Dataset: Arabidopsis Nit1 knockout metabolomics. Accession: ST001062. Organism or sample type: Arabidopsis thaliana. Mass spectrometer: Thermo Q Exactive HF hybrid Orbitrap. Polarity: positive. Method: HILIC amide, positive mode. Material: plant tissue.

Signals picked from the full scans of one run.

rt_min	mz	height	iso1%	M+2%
9.72	310.114	1.1e6	-	-
9.72	258.145	1.1e6	19	-
9.72	268.103	1.0e6	-	-
9.72	283.019	9.9e5	-	-
9.72	273.143	9.8e5	29	-
9.72	65.770	9.8e5	-	-
9.72	503.057	8.9e5	-	-
9.72	455.151	8.6e5	-	-
9.72	260.053	8.4e5	-	-
9.72	306.095	1.5e6	-	-
9.73	502.117	3.4e6	23	9
9.73	306.654	1.5e6	23	-
9.73	248.124	9.4e5	-	-
9.74	277.140	4.4e6	12	-
9.74	84.045	2.4e6	-	-
9.74	200.032	1.8e6	-	-
9.74	106.050	9.9e5	-	-
9.74	332.145	9.2e5	-	-
9.75	374.130	5.9e6	14	3
9.75	293.117	1.3e6	-	-
9.75	595.104	2.0e6	13	-
9.76	304.162	2.3e6	12	-
9.76	380.132	1.8e6	-	-
9.76	83.767	8.7e5	-	-
9.76	285.120	7.9e5	-	-
9.78	118.065	1.7e6	-	-
9.78	251.167	7.8e5	-	-
9.78	88.076	5.0e6	-	-
9.78	118.086	3.2e6	-	-
9.78	84.045	2.3e6	-	-
9.78	177.087	2.1e6	8	-
9.78	251.160	1.1e6	-	-
9.78	301.654	9.6e5	37	-
9.78	265.140	9.0e5	-	-
9.78	276.156	8.8e5	14	-
9.78	444.236	8.1e5	47	-
9.78	262.140	8.0e5	-	-
9.79	233.125	1.4e6	-	-
9.80	147.077	6.0e6	7	-
9.80	285.070	9.0e5	-	-
9.80	314.135	8.8e5	-	-
9.80	420.162	8.5e5	-	-
9.81	662.215	2.2e6	27	8
9.81	405.162	9.8e5	-	-
9.81	309.166	9.7e5	-	-
9.81	279.155	9.0e5	-	-
9.81	223.075	8.9e5	-	-
9.81	301.224	8.0e5	-	-
9.81	246.218	9.8e5	-	-
9.82	608.090	2.1e6	26	-
9.83	168.066	3.2e6	-	-
9.83	207.098	1.5e6	-	-
9.83	133.028	3.6e6	-	-
9.84	144.066	4.9e6	-	-
9.84	262.140	3.7e6	10	-
9.84	96.045	1.6e6	-	-
9.84	126.055	1.5e6	-	-
9.84	180.088	1.1e6	-	-
9.84	98.060	1.0e6	-	-
9.85	187.000	4.7e6	-	-
9.85	133.028	4.2e6	-	-
9.85	290.146	1.7e6	-	-
9.85	248.022	1.2e6	-	-
9.86	289.049	2.5e6	-	-
9.86	123.055	2.3e6	-	-
9.86	251.160	9.3e5	-	-
9.86	140.995	9.1e5	-	-
9.86	240.072	7.9e5	-	-
9.88	298.188	1.2e6	18	-
9.89	130.050	7.1e6	-	-
9.89	118.086	3.4e6	-	-
9.89	148.060	1.8e6	7	-
9.89	340.081	1.4e6	-	-
9.89	359.085	1.4e6	15	-
9.89	339.140	1.3e6	15	-
9.89	612.128	1.3e6	-	-
9.89	308.091	1.2e6	-	-
9.89	136.062	1.1e6	-	-
9.89	210.061	9.7e5	6	-
9.89	219.098	9.5e5	-	-
9.89	125.071	9.2e5	6	-
9.90	74.097	2.0e6	-	-
9.90	116.071	1.4e6	-	-
9.91	486.146	2.0e6	14	-
9.91	323.109	1.3e6	-	-
9.93	293.700	1.2e6	28	-
9.94	88.076	4.7e6	-	-
9.94	118.065	1.7e6	-	-
9.94	309.166	1.5e6	13	-
9.94	265.092	1.2e6	-	-
9.94	128.071	1.0e6	6	-
9.94	295.150	4.3e6	11	-
9.94	118.086	3.6e6	-	-
9.94	428.037	2.7e6	11	-
9.94	102.055	2.3e6	-	-
9.94	390.080	1.9e6	12	-
9.94	61.040	1.6e6	-	-
9.94	333.058	1.2e6	-	-
9.94	106.050	1.1e6	-	-
9.94	351.069	8.7e5	-	-
9.94	318.059	8.6e5	-	-
9.94	433.122	8.0e5	14	-
9.97	88.076	4.8e6	-	-
9.97	444.135	2.7e6	19	-
9.97	378.224	1.5e6	32	-
9.97	536.183	1.3e6	24	-
9.97	414.125	8.2e5	-	-
9.97	84.045	2.5e6	-	-
9.97	348.069	7.9e5	-	-
9.98	205.082	2.3e6	-	-
9.98	302.087	1.6e6	-	-
9.98	375.080	1.5e6	-	-
9.98	196.064	9.6e5	-	-
9.98	178.071	8.1e5	-	-
9.99	147.077	7.1e6	7	-
9.99	422.036	4.6e6	10	-
9.99	261.037	3.7e6	8	-
9.99	177.087	2.5e6	-	-
9.99	471.146	2.4e6	-	-
9.99	140.034	1.1e6	-	-
9.99	170.118	8.9e5	-	-
10.00	286.140	6.3e6	-	-
10.00	76.037	3.9e6	-	-
10.00	76.038	2.3e6	-	-
10.00	185.092	1.1e6	-	-
10.00	214.080	9.0e5	-	-
10.01	76.036	3.1e6	-	-
10.01	370.702	8.6e5	52	-
10.01	218.187	1.3e6	9	-
10.01	246.616	1.3e6	18	-
10.02	94.045	5.8e6	-	-
10.02	129.020	4.5e6	10	4
10.02	589.032	3.7e6	28	16
10.02	192.062	2.7e6	13	12
10.02	146.030	1.6e6	15	18
10.02	355.980	1.3e6	38	37
10.02	91.542	1.1e6	-	-
10.02	224.990	1.0e6	-	-
10.02	202.192	1.0e6	-	-
10.02	82.014	1.0e6	-	-
10.02	225.987	1.0e6	-	-
10.02	455.235	9.5e5	-	-
10.02	94.545	8.0e5	-	-
10.02	83.038	7.9e5	-	-
10.02	82.537	6.1e6	-	-
10.02	223.989	3.7e6	-	-
10.02	202.997	3.4e6	10	15
10.02	123.040	2.9e6	-	-
10.02	131.129	1.7e6	-	-
10.02	221.008	1.2e6	14	16
10.02	171.044	1.1e6	-	-
10.02	337.970	9.8e5	-	-
10.02	155.030	9.6e5	-	-
10.02	316.978	9.2e5	32	32
10.02	170.046	8.9e5	-	-
10.02	83.536	8.1e5	-	-
10.03	82.537	5.6e6	-	-
10.05	214.102	8.3e5	-	-
10.05	427.096	1.0e6	15	-
10.06	72.081	2.9e6	-	-
10.06	146.158	1.8e6	-	-
10.06	146.171	1.4e6	-	-
10.07	147.163	2.3e6	-	-
10.07	74.097	1.7e6	-	-
10.07	146.172	1.2e6	-	-
10.07	112.112	5.2e6	-	-
10.08	88.076	4.6e6	-	-
10.08	310.993	8.8e5	-	-
10.10	84.045	2.0e6	-	-
10.10	84.081	9.0e5	-	-
10.11	112.112	5.6e6	-	-
10.11	72.081	3.0e6	-	-
10.11	147.163	2.5e6	-	-
10.11	318.068	2.0e6	34	-
10.11	147.076	1.9e6	-	-
10.11	275.208	1.6e6	-	-
10.11	308.082	1.5e6	27	-
10.11	635.129	1.2e6	37	29
10.11	261.193	1.2e6	-	-
10.11	218.187	1.0e6	16	-
10.11	164.074	8.6e5	-	-
10.11	156.077	2.5e6	7	11
10.11	466.204	1.3e6	18	-
10.13	146.172	1.7e6	-	-
10.13	74.060	1.5e6	-	-
10.14	84.045	2.3e6	-	-
10.14	744.084	9.1e5	32	-
10.15	128.019	4.3e6	-	-
10.17	88.076	4.9e6	-	-
10.17	72.081	2.0e6	-	-
10.17	74.097	1.9e6	-	-
10.17	102.055	1.7e6	-	-
10.17	234.182	1.6e6	10	-
10.19	88.076	4.9e6	-	-
10.21	118.086	3.4e6	-	-
10.22	263.088	1.7e6	10	-
10.22	536.183	1.6e6	17	-
10.22	123.055	1.9e6	-	-
10.23	118.065	1.7e6	10	-
10.24	130.050	3.3e6	-	-
10.24	74.060	1.4e6	-	-
10.25	163.133	2.5e6	-	-
10.27	88.076	5.4e6	-	-
10.27	118.086	3.6e6	6	-
10.27	84.045	2.5e6	-	-
10.28	61.040	1.7e6	-	-
10.28	116.071	1.4e6	8	-
10.28	102.055	2.1e6	-	-
10.29	84.960	9.0e5	-	-
10.32	143.997	3.5e6	-	-
10.32	61.040	1.7e6	-	-
10.32	255.944	1.1e6	-	-
10.33	214.918	9.1e5	-	-
10.34	112.112	5.4e6	-	-
10.34	118.065	1.8e6	-	-
10.34	185.024	1.0e6	-	-
10.35	72.081	2.8e6	6	-
10.36	74.097	1.9e6	-	-
10.38	88.076	5.4e6	-	-
10.41	203.223	3.4e6	12	-
10.42	88.076	5.5e6	-	-
10.42	72.081	2.8e6	-	-
10.45	308.218	4.4e6	-	-
10.46	118.086	2.9e6	-	-
10.46	130.050	2.8e6	-	-
10.47	74.097	1.9e6	-	-
10.49	88.076	5.4e6	-	-
10.52	88.076	5.7e6	-	-
10.52	118.086	3.4e6	-	-
10.52	72.081	2.2e6	-	-
10.53	61.040	1.8e6	-	-
10.55	102.055	1.8e6	-	-
10.55	116.071	9.8e5	-	-
10.59	130.050	3.0e6	-	-
10.61	88.076	5.7e6	-	-
10.61	61.040	1.7e6	-	-
10.62	72.081	1.7e6	-	-
10.62	141.001	2.1e6	-	-
10.62	214.080	9.0e5	-	-
10.63	118.065	1.7e6	-	-
10.64	118.086	3.1e6	-	-
10.68	74.097	2.1e6	-	-
10.68	102.055	1.6e6	-	-
10.68	74.060	1.5e6	-	-
10.71	84.960	2.2e6	-	-
10.71	123.055	1.4e6	-	-
10.71	88.076	5.9e6	-	-
10.72	118.086	3.6e6	-	-
10.72	84.045	2.4e6	-	-
10.72	61.040	1.8e6	-	-
10.72	118.065	1.8e6	-	-
10.72	72.081	1.6e6	-	-
10.72	116.071	1.1e6	-	-
10.72	128.071	9.3e5	-	-
10.73	112.112	1.9e6	-	-
10.73	74.060	1.4e6	-	-
10.76	84.960	2.2e6	-	-
10.76	74.097	1.6e6	-	-
10.78	88.076	5.6e6	-	-
10.78	74.097	1.9e6	5	-
10.78	61.040	1.9e6	-	-
10.78	125.986	4.0e6	-	-
10.78	118.086	3.3e6	-	-
10.79	130.050	3.2e6	-	-
10.81	84.960	1.8e6	-	-
10.82	102.055	1.3e6	-	-
10.84	84.045	2.4e6	-	-
10.84	61.040	1.8e6	-	-
10.84	74.060	1.3e6	3	-
10.85	102.055	1.6e6	-	-
10.86	118.086	3.3e6	-	-
10.92	118.065	1.4e6	-	-
10.92	74.060	1.3e6	-	-
10.92	84.045	2.3e6	-	-
10.92	61.040	1.9e6	-	-
10.92	167.013	1.7e6	-	-
10.92	123.055	1.2e6	-	-
10.94	84.960	1.6e6	-	-
10.96	84.960	1.3e6	-	-
10.97	118.086	3.3e6	-	-
10.97	175.119	1.7e6	7	-
10.97	112.112	1.0e6	-	-
10.98	88.076	5.8e6	-	-
10.98	84.045	2.0e6	-	-
10.98	102.055	1.5e6	-	-
10.98	116.071	9.5e5	8	-
10.98	214.080	9.0e5	-	-
11.01	74.097	1.7e6	-	-
11.02	61.040	2.1e6	-	-
11.02	74.060	1.3e6	-	-
11.03	74.097	1.7e6	-	-
11.04	88.076	5.7e6	-	-
11.04	118.086	3.5e6	-	-
11.06	84.960	1.3e6	-	-
11.08	129.139	2.2e6	-	-
11.09	130.050	3.1e6	-	-
11.10	61.040	1.9e6	-	-
11.11	102.055	1.4e6	-	-
11.13	118.086	3.4e6	-	-
11.13	84.045	2.3e6	-	-
11.13	116.071	8.8e5	-	-
11.13	88.076	6.0e6	-	-
11.13	118.065	1.7e6	-	-
11.13	74.097	1.7e6	-	-
11.13	128.071	8.9e5	-	-
11.15	61.040	2.1e6	-	-
11.18	84.960	1.1e6	-	-
11.20	118.086	3.8e6	-	-
11.20	130.050	2.8e6	-	-
11.20	84.045	2.5e6	-	-
11.20	116.071	8.5e5	-	-
11.23	118.065	1.5e6	-	-
11.24	214.080	7.9e5	-	-
11.27	118.086	3.5e6	-	-
11.27	74.097	1.6e6	-	-
11.27	118.065	1.6e6	-	-
11.27	116.071	9.1e5	-	-
11.28	61.040	2.2e6	-	-
11.30	130.050	2.7e6	-	-
11.30	102.055	1.6e6	-	-
11.30	74.060	1.4e6	-	-
11.30	123.055	1.2e6	-	-
11.33	125.986	1.8e6	-	-
11.34	74.060	1.1e6	-	-
11.36	214.102	8.8e5	-	-
11.37	84.960	8.9e5	-	-
11.37	61.040	2.4e6	-	-
11.37	74.060	1.2e6	-	-
11.39	129.139	1.3e6	-	-
11.41	102.055	1.5e6	-	-
11.41	130.050	3.2e6	-	-
11.41	123.055	1.1e6	-	-
11.42	125.986	1.8e6	-	-
11.42	118.065	1.6e6	-	-
11.42	129.139	1.3e6	-	-
11.42	146.081	1.3e6	8	-
11.42	72.081	7.8e5	-	-
11.43	84.045	2.3e6	-	-
11.43	61.040	2.2e6	-	-
11.43	102.055	1.6e6	-	-
11.44	74.060	1.3e6	-	-
11.45	177.087	1.4e6	-	-
11.47	77.039	8.5e5	5	-
11.49	128.071	9.2e5	8	-
11.49	116.071	8.5e5	-	-
11.50	125.986	1.6e6	-	-
11.50	123.055	1.2e6	-	-
11.50	202.126	1.1e6	-	-
11.50	160.079	1.0e6	-	-
11.51	102.055	1.6e6	-	-
11.51	118.065	1.6e6	-	-
11.51	74.060	1.3e6	-	-
11.51	129.139	1.2e6	10	-
11.52	74.097	1.8e6	-	-
11.52	79.021	7.8e5	-	-
11.52	88.076	6.4e6	-	-
11.52	118.086	3.8e6	-	-
11.55	74.097	1.4e6	-	-
11.56	141.001	2.2e6	6	-
11.56	232.120	1.5e6	-	-
11.56	259.148	1.2e6	-	-
11.58	88.076	6.2e6	-	-
11.58	102.055	1.6e6	-	-
11.58	146.081	1.1e6	-	-
11.59	118.086	3.6e6	-	-
11.59	147.067	9.8e5	-	-
11.59	84.045	2.1e6	-	-
11.60	74.060	1.2e6	3	-
11.62	158.027	6.2e6	-	-
11.62	61.040	2.3e6	-	-
11.63	74.097	1.8e6	-	-
11.64	84.045	2.2e6	-	-
11.65	214.080	9.0e5	-	-
11.66	128.071	8.3e5	-	-
11.67	88.076	6.3e6	-	-
11.67	118.086	3.7e6	-	-
11.67	74.097	1.7e6	-	-
11.67	118.065	1.6e6	-	-
11.67	102.055	1.5e6	-	-
11.67	125.986	1.3e6	-	-
11.68	84.045	2.2e6	-	-
11.70	74.097	1.6e6	-	-
11.71	130.050	2.6e6	-	-
11.71	74.060	1.1e6	-	-
11.76	125.986	1.3e6	-	-
11.78	84.045	2.0e6	-	-
11.78	118.065	1.6e6	-	-
11.79	102.055	1.5e6	-	-
11.79	74.060	1.2e6	3	-
11.79	116.071	8.0e5	-	-
11.81	125.986	1.1e6	-	-
11.84	203.223	3.1e6	-	-
11.84	61.040	2.5e6	-	-
11.84	84.045	2.3e6	-	-
11.84	118.065	1.7e6	-	-
11.84	146.081	1.1e6	-	-
11.84	79.021	8.0e5	-	-
11.85	74.097	1.9e6	-	-
11.87	214.078	9.3e5	-	-
11.88	118.086	3.0e6	-	-
